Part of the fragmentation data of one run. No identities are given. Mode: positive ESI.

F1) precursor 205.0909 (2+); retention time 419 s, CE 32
- Vs > 60 %: 205.091
- M 5–25 %: 161.065	183.078	188.071	190.997
- W ≤ 5 %: 127.956	139.052	145.967	146.060	161.567	172.987	177.956	183.579	187.002	189.044	191.972	233.070	277.097

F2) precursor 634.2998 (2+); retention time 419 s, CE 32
- Vs > 60 %: 612.305
- S 25–60 %: 110.071	212.140	612.803
- M 5–25 %: 113.071	114.055	201.123	240.134	243.108	559.782	582.266	603.301	603.791	756.361	885.405	981.510	984.475	985.467

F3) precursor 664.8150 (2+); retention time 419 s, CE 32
- Vs > 60 %: 110.071
- S 25–60 %: 186.124	213.098
- M 5–25 %: 129.102	130.048	141.103	147.076	159.093	214.120	462.296	563.784	627.302	889.990	890.444	1017.465	1088.544	1116.534	1117.511

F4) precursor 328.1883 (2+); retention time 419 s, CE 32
- Vs > 60 %: 305.186	328.189
- S 25–60 %: 273.178	282.183	305.688
- M 5–25 %: 110.071	264.173	273.675	282.684	296.181	296.679	319.182
- W ≤ 5 %: 103.054	107.049	131.049	250.175	255.168	305.268

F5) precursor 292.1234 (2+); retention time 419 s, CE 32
- Vs > 60 %: 72.081
- S 25–60 %: 197.592	219.870	274.093	277.920
- M 5–25 %: 100.937	101.039	103.202	105.934	131.949	206.596	233.582	261.890	379.178	484.177	499.635

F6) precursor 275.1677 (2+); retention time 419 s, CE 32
- Vs > 60 %: 252.165	275.169
- S 25–60 %: 220.158	229.162
- M 5–25 %: 84.081	110.071	147.436	179.489	206.160	215.062	220.660	220.883	229.662	242.929	243.162	252.667	257.188	260.901

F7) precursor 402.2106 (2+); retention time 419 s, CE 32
- Vs > 60 %: 133.061
- S 25–60 %: 72.081	231.097
- M 5–25 %: 86.096	87.055	134.064	203.103	215.102	232.130	259.092	360.141	473.223
- W ≤ 5 %: 74.024	74.061	102.055	215.142	243.136	572.292

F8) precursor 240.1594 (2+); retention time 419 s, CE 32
- Vs > 60 %: 81.070	181.918	226.048
- S 25–60 %: 84.081	99.080	157.101	211.029	225.943	227.023	228.022	229.006	234.152	242.042	363.224
- M 5–25 %: 82.165	137.961	175.621	222.148

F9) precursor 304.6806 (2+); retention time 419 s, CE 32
- Vs > 60 %: 218.867	220.884
- S 25–60 %: 84.044	110.071	202.874	259.141	281.185
- M 5–25 %: 52.372	53.482	130.051	150.399	200.053	201.867	273.658	312.237	588.339

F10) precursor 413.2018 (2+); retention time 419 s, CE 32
- Vs > 60 %: 74.060	203.103	595.307
- S 25–60 %: 72.081	84.045	133.061	140.071	155.042	185.092	231.097	301.141
- M 5–25 %: 102.057	168.068	254.116	377.263	578.296	596.316	724.363

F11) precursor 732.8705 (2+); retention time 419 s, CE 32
- Vs > 60 %: 110.071	692.839	693.095	699.600
- S 25–60 %: 120.081	129.102	136.076	693.348	693.597	699.344	699.852	700.104
- M 5–25 %: 101.071	147.076	156.077	195.084	230.114	700.355

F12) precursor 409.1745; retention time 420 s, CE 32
- Vs > 60 %: 409.180
- M 5–25 %: 189.043	233.067	277.092	365.146
- W ≤ 5 %: 51.043	110.071	145.018	207.054	388.678	391.198

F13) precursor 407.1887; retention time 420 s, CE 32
- Vs > 60 %: 407.190
- M 5–25 %: 72.081	84.044	84.081	102.055	186.063	269.321	296.675	302.775	349.187	361.410

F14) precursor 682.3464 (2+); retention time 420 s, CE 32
- Vs > 60 %: 129.102	136.076	227.066	244.092	373.135	469.195	666.320	673.342	765.388
- S 25–60 %: 226.081	226.120	243.143	355.124	356.111	486.222	503.253	673.841	682.352

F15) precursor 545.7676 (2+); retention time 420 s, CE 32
- Vs > 60 %: 120.081
- S 25–60 %: 267.134	398.707	614.264	824.403
- M 5–25 %: 87.055	249.123	356.162	390.193	399.207	404.192	412.704	472.237	500.224	536.763	597.240	796.407	825.401

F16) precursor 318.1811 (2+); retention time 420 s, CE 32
- Vs > 60 %: 86.096	188.071	205.097
- S 25–60 %: 318.178
- M 5–25 %: 84.045	110.071	141.104	146.061	156.077	221.104	249.099	267.110	291.668
- W ≤ 5 %: 85.029	136.076	159.092	205.142	292.160

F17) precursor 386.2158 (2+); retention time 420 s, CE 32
- Vs > 60 %: 72.081	129.102
- S 25–60 %: 84.081	90.055	583.311
- M 5–25 %: 55.054	84.045	86.096	102.055	140.071	185.092	189.123	240.135	470.222	565.291	584.325
- W ≤ 5 %: 213.159	732.977

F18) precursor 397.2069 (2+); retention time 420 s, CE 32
- Vs > 60 %: 129.102
- S 25–60 %: 84.081
- M 5–25 %: 84.045	102.055	129.068	240.134	470.230	565.300	583.308	682.365	719.353	771.423	772.430
- W ≤ 5 %: 112.038	130.106	388.210	555.329	584.321

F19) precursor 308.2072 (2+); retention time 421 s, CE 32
- Vs > 60 %: 86.096
- S 25–60 %: 215.139
- M 5–25 %: 69.070	84.081	129.102	130.086	147.113	243.134	260.196	308.208	373.280	502.323
- W ≤ 5 %: 87.100	197.129	199.180	484.312	503.325

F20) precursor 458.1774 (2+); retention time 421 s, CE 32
- Vs > 60 %: 201.123
- S 25–60 %: 110.071
- M 5–25 %: 86.096	88.039	141.102	156.102	202.127	229.119	253.093	368.121	483.144	687.239	688.232
- W ≤ 5 %: 183.114	271.104	340.126	350.111

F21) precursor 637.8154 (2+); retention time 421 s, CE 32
- Vs > 60 %: 110.072
- S 25–60 %: 101.071	102.055	129.103	130.049	136.076	141.066	147.077	159.077	187.071	216.098	242.150	243.135	637.824	928.451
- M 5–25 %: 132.102	244.132	355.161

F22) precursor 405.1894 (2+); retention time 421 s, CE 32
- Vs > 60 %: 405.191
- M 5–25 %: 70.066	72.081	324.653	346.669	347.662	369.672	383.174	396.188
- W ≤ 5 %: 68.590	69.844	271.134	370.174	383.675

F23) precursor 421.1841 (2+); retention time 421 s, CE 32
- Vs > 60 %: 421.186
- S 25–60 %: 399.175
- M 5–25 %: 74.061	84.045	84.081	86.097	94.251	110.071	203.106	227.940	302.817	354.668	390.662	412.676	413.175	610.354

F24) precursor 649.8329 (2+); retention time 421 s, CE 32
- Vs > 60 %: 110.071
- S 25–60 %: 102.056	129.103	130.050	147.077	201.124	241.082	259.092	471.169	584.261	616.348
- M 5–25 %: 101.071	136.076	342.132	517.270	683.326	715.400	755.855

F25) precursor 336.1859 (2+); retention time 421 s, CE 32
- Vs > 60 %: 136.076
- S 25–60 %: 110.071	156.077
- M 5–25 %: 91.054	119.049	137.080	201.127	299.199	304.178	309.170	313.181	318.170	318.679	319.142	444.287	462.296	472.283	490.287

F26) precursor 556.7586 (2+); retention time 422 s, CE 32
- Vs > 60 %: 556.759
- M 5–25 %: 120.081	506.235	525.758	548.247
- W ≤ 5 %: 87.055	294.116	366.103	409.697	432.701	483.231	497.723	506.735	526.257	547.754	548.749	619.219	747.414

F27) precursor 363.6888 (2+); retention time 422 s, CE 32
- Vs > 60 %: 84.081	110.072	136.076	195.088
- S 25–60 %: 122.071	165.054	167.093	178.062	182.081	234.149	297.185	315.196	319.238	345.677	376.162
- M 5–25 %: 86.096	319.142	509.278

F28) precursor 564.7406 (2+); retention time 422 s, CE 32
- Vs > 60 %: 564.741
- S 25–60 %: 546.301
- M 5–25 %: 110.072	254.124	411.167	443.273	489.280	514.217	525.212	528.292	533.728	534.224	542.729	543.229	547.300	555.736	556.232	568.209

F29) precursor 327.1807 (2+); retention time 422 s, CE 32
- Vs > 60 %: 304.178	327.182
- S 25–60 %: 295.173
- M 5–25 %: 98.984	103.055	110.071	131.050	156.076	272.168	272.670	281.175	281.679	295.673	304.680	318.175
- W ≤ 5 %: 67.192	107.050	434.265

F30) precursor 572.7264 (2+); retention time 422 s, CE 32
- Vs > 60 %: 499.202	572.733
- S 25–60 %: 425.666	499.703	517.248	550.714	563.724
- M 5–25 %: 84.044	86.096	110.072	120.081	254.125	426.163	439.665	513.195	541.716	551.214	564.219

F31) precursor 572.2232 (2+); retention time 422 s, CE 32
- Vs > 60 %: 499.201
- S 25–60 %: 110.071	425.667	499.701	513.192	517.250	550.711	563.721
- M 5–25 %: 84.044	86.096	120.081	183.151	254.123	404.640	426.160	541.216	541.722	550.214

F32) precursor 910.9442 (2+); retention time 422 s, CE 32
- Vs > 60 %: 910.932
- S 25–60 %: 691.821
- M 5–25 %: 129.103	187.144	308.161	326.171	411.262	421.246	692.313	845.428	902.423	902.920	1037.543	1382.605	1383.608
- W ≤ 5 %: 197.130	684.341	844.920

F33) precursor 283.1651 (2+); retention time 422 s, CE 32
- Vs > 60 %: 156.077	213.099	285.009	301.059
- S 25–60 %: 110.072	265.156
- M 5–25 %: 53.019	85.028	142.571	195.087	268.980	547.902

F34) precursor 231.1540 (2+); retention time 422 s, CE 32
- Vs > 60 %: 81.070	223.176
- S 25–60 %: 84.080	199.145	200.153	214.170	217.032
- M 5–25 %: 99.080	143.102	173.112	183.914	185.005	198.984	199.020	203.019	222.149	363.228	405.309

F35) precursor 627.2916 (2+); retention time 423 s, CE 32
- Vs > 60 %: 110.072	605.299
- S 25–60 %: 212.140	605.797
- M 5–25 %: 101.071	113.071	120.082	129.103	136.075	240.137	467.917	596.290	596.791	622.305	756.359	871.387	967.467	970.467

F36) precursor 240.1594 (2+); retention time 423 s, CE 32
- Vs > 60 %: 81.070
- S 25–60 %: 84.081	99.080	181.916	226.046	229.003	319.241	363.228
- M 5–25 %: 86.095	166.050	222.110	227.019	228.022	242.038	276.360	302.826

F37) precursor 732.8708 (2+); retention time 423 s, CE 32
- Vs > 60 %: 119.082	129.102	230.114	666.321	765.389
- S 25–60 %: 136.076	147.076	195.077	226.122	243.144	245.077	345.140	358.160	389.212	474.184	503.255	732.875	878.474

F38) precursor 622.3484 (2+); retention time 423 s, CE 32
- Vs > 60 %: 86.096	185.165
- S 25–60 %: 101.071	129.102	213.160	261.156	332.193	507.268	903.479	1031.539
- M 5–25 %: 147.113	231.097	341.218	431.262	507.768	516.273	613.345	622.346

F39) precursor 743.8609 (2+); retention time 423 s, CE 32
- Vs > 60 %: 743.866
- M 5–25 %: 119.082	230.114	735.348	900.452	1257.612
- W ≤ 5 %: 110.071	129.102	195.077	244.094	283.101	345.139	642.365	670.832	688.300	787.371	1013.541	1142.589

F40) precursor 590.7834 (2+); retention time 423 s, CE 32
- Vs > 60 %: 212.140	568.789
- S 25–60 %: 110.072	156.077	240.135	569.290	897.444
- M 5–25 %: 84.044	86.096	113.071	129.102	195.115	201.124	538.752	560.282	669.330	798.376	898.449

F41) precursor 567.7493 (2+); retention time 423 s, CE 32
- Vs > 60 %: 558.742	567.750
- S 25–60 %: 536.726	559.240
- M 5–25 %: 84.044	86.096	110.072	129.103	185.164	223.108	268.101	528.218	535.734	536.226	537.227	545.729	549.722	550.228

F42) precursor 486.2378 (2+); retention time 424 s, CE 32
- Vs > 60 %: 70.065	110.071	120.081
- S 25–60 %: 86.097	156.077	201.124	398.708	614.270
- M 5–25 %: 84.045	84.081	87.055	88.039	129.102	136.075	183.149	472.244	500.229	824.412

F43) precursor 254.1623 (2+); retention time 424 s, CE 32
- Vs > 60 %: 81.070	114.103
- S 25–60 %: 99.080	288.195	347.247
- M 5–25 %: 72.081	79.054	120.081	129.102	180.525	187.115	223.160	236.152	240.940	245.159	302.795

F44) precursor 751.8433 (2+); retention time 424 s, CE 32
- Vs > 60 %: 751.847
- M 5–25 %: 110.072	119.082	129.102	743.334
- W ≤ 5 %: 136.076	195.080	431.200	544.273	579.781	621.796	670.306	678.816	679.299	687.824	729.824	742.851	743.837

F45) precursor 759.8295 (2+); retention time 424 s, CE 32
- Vs > 60 %: 106.050	129.102	175.071	193.082	462.296
- S 25–60 %: 110.072	147.077	157.061	686.309	750.381	750.584	943.469	947.758	948.129	1000.479	1000.980	1001.481	1029.492

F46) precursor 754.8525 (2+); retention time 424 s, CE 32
- Vs > 60 %: 754.859
- M 5–25 %: 110.071	129.102	136.075	223.108	251.104	367.123	682.310	690.833	732.853	746.349	746.837	958.022	958.519
- W ≤ 5 %: 691.324	732.349	901.490	1007.559

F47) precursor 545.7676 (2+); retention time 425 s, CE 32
- Vs > 60 %: 120.081
- S 25–60 %: 267.133	398.707	614.262	824.402
- M 5–25 %: 87.055	249.123	356.163	390.195	399.212	404.188	412.700	472.233	500.221	586.265	597.235	796.389	825.394

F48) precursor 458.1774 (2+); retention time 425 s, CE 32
- Vs > 60 %: 201.123
- S 25–60 %: 86.097	110.071
- M 5–25 %: 69.070	84.081	92.547	138.093	141.104	156.103	215.712	302.815	349.977	394.425	686.278	687.236

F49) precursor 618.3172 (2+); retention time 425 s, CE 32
- Vs > 60 %: 245.077
- S 25–60 %: 86.097	129.102	217.082	358.161	666.320
- M 5–25 %: 136.076	147.077	181.061	199.181	226.120	243.146	389.210	471.246	503.253	667.321	765.389	878.475

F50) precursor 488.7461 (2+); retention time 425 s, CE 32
- Vs > 60 %: 70.065	120.081
- S 25–60 %: 267.134	341.685	500.221	710.359
- M 5–25 %: 86.096	120.065	249.124	299.141	342.187	355.683	386.178	472.228	479.743	501.222	682.362	711.369

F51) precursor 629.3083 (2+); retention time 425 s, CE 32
- Vs > 60 %: 629.309
- S 25–60 %: 245.077
- M 5–25 %: 130.050	147.077	181.061	217.082	358.161	620.796	688.303	787.371	900.454
- W ≤ 5 %: 102.055	199.071	471.244	507.274	788.371	901.460	1013.539

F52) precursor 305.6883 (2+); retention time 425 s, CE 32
- Vs > 60 %: 84.044
- S 25–60 %: 130.050	218.866	288.172	481.324
- M 5–25 %: 85.028	220.882	233.159	256.161	265.166	288.669	296.682	305.689	400.284	417.310	436.303	463.318	482.330

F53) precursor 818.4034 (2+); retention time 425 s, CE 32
- Vs > 60 %: 818.396
- S 25–60 %: 599.280	1197.553
- M 5–25 %: 129.102	187.144	197.129	216.097	308.158	326.170	362.201	393.249	411.257	421.244	499.264	599.777	1100.482	1198.542
- W ≤ 5 %: 1199.549

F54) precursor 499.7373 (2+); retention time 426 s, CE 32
- Vs > 60 %: 499.737
- M 5–25 %: 70.065	72.081	84.081	86.096	110.071	120.081	129.103	201.123	386.179	449.217	468.742	472.222	491.222
- W ≤ 5 %: 112.087	385.203	449.715	593.983

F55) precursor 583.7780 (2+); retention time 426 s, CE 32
- Vs > 60 %: 110.071	212.139	561.781
- S 25–60 %: 86.096	156.077	240.134	562.283	669.332	784.359	883.431
- M 5–25 %: 84.045	84.081	113.071	129.102	186.124	531.746	532.269	884.426

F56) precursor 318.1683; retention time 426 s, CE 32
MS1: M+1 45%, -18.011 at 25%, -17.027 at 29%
- Vs > 60 %: 110.072	156.076	159.092	301.157
- S 25–60 %: 86.097	144.081	218.865	297.186

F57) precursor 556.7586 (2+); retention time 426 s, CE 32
- Vs > 60 %: 110.071
- S 25–60 %: 84.045	84.081	86.097	129.102
- M 5–25 %: 101.071	102.055	120.080	129.067	136.076	155.082	195.086	241.128	302.807	549.933	550.274	550.604	708.696

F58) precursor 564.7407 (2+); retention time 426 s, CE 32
- Vs > 60 %: 110.071	443.274	546.300
- S 25–60 %: 462.296
- M 5–25 %: 84.044	86.097	111.075	129.102	136.078	213.098	425.258	426.253	442.273	444.276	461.282	528.291	547.306
- W ≤ 5 %: 195.087

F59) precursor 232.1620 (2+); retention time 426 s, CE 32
- Vs > 60 %: 85.028	183.912
- S 25–60 %: 84.080	143.070	166.123	173.082	174.123	188.117	201.923	214.156	217.955	223.161
- M 5–25 %: 86.096	173.049	199.942	201.046	213.959	391.254

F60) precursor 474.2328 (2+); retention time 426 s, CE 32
- Vs > 60 %: 87.055	188.071	188.104	216.098	465.228	465.723	603.325	732.367
- S 25–60 %: 74.060	84.045	86.096	88.039	129.066	143.082	159.092	171.077	205.097	442.717

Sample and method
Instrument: Thermo Q Exactive HF-X Orbitrap
Preparation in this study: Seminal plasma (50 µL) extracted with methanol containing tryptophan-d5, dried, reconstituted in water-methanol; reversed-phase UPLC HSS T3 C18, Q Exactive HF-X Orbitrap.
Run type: pooled QC
Sample: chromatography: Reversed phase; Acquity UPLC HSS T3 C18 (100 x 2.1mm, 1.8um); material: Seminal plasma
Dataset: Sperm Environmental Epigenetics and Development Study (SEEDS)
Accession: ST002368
